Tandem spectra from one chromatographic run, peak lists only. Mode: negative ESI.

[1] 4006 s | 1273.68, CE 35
High (over 20%) at m/z 701.48; 923.30; 1025.39; 1043.73; 1051.79; 1067.73; 1213.66; 1229.37; 1231.44; 1238.55.
Mid (5 to 20%) at m/z 967.46; 1061.19; 1242.27; 1255.45.

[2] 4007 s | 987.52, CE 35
High (over 20%) at m/z 492.48; 805.37; 808.88; 883.77; 890.37; 907.18; 908.57; 930.59; 944.43; 952.23.
Mid (5 to 20%) at m/z 315.45; 929.32; 943.02.

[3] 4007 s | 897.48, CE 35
High (over 20%) at m/z 457.45; 525.50; 526.43; 597.42; 615.47; 616.52; 703.47; 765.50; 766.57; 879.45; 880.58.
Mid (5 to 20%) at m/z 421.17; 425.37; 437.45; 438.55; 455.54; 458.38; 497.39; 553.52; 598.35; 704.63; 721.64; 747.68; 748.59; 835.55; 836.58; 838.53.

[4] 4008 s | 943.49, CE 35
High (over 20%) at m/z 458.49; 509.40; 510.46; 511.57; 526.43; 616.56; 617.56; 797.33; 880.53; 881.54; 883.46; 924.45; 925.47.
Mid (5 to 20%) at m/z 365.20; 438.37; 441.54; 457.59; 499.20; 525.39; 527.65; 582.61; 583.41; 597.47; 599.62; 638.39; 734.78; 735.55; 778.37; 780.48; 843.77; 860.81; 863.69; 884.66; 926.15.
Low (up to 5%) at m/z 459.33; 612.93.

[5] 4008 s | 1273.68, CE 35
High (over 20%) at m/z 784.99; 863.26; 1061.50; 1093.53; 1129.39; 1231.52.
Mid (5 to 20%) at m/z 683.76; 877.37; 923.17; 1007.62; 1085.23; 1127.75; 1255.02.

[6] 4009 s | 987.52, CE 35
High (over 20%) at m/z 465.40; 700.12; 793.09; 848.40; 884.20; 898.39; 908.47; 927.37; 936.57; 952.47; 969.18; 971.09.
Mid (5 to 20%) at m/z 640.61; 840.13; 849.43; 918.67; 919.77; 923.49; 925.64; 929.02; 934.42.

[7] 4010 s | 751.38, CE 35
High (over 20%) at m/z 395.21; 399.13; 456.31; 557.79; 603.13; 619.65; 620.33; 670.21; 671.57; 687.40; 691.03; 693.35; 707.13; 730.65; 733.66; 734.45; 743.07.
Mid (5 to 20%) at m/z 455.10; 520.20; 589.25; 721.43.

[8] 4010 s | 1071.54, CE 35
High (over 20%) at m/z 745.75; 983.67; 1009.60; 1049.00.
Mid (5 to 20%) at m/z 499.46; 786.51; 991.51; 1033.31; 1035.39; 1053.37.
Low (up to 5%) at m/z 376.41.

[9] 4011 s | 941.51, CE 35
High (over 20%) at m/z 509.58; 525.48; 615.53; 733.54; 879.52; 923.54.
Mid (5 to 20%) at m/z 425.23; 437.46; 439.64; 457.61; 581.46; 597.48; 795.59; 880.97; 882.08.
Low (up to 5%) at m/z 441.32; 779.63.

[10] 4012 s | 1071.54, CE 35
High (over 20%) at m/z 745.38; 929.03; 963.56; 983.55; 1035.66.
Mid (5 to 20%) at m/z 341.17; 555.12; 569.22; 639.62; 741.80; 760.80; 787.29; 803.50; 863.44; 925.95; 990.41; 993.41; 1009.21; 1027.56; 1052.86; 1056.10.

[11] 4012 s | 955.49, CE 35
High (over 20%) at m/z 435.60; 523.47; 595.46; 613.57; 731.51; 793.58; 893.51; 937.40.
Mid (5 to 20%) at m/z 407.49; 423.33; 455.41; 569.48; 631.64; 775.41; 787.35; 897.55; 926.20.
Low (up to 5%) at m/z 720.74.

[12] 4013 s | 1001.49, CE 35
High (over 20%) at m/z 375.13; 583.34; 709.23; 723.31; 733.40; 754.29; 837.69; 854.45; 896.69; 897.44; 917.02; 921.61; 940.04; 942.56; 958.67; 959.67; 963.71; 984.08.
Mid (5 to 20%) at m/z 821.57; 903.35.

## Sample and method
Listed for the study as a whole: food metagenome, blank sample
MS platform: LTQ-FT (Thermo Fisher Scientific)
Run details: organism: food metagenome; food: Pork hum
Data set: Untargeted metabolome analysis of foods using LC-MS (1)
Accession: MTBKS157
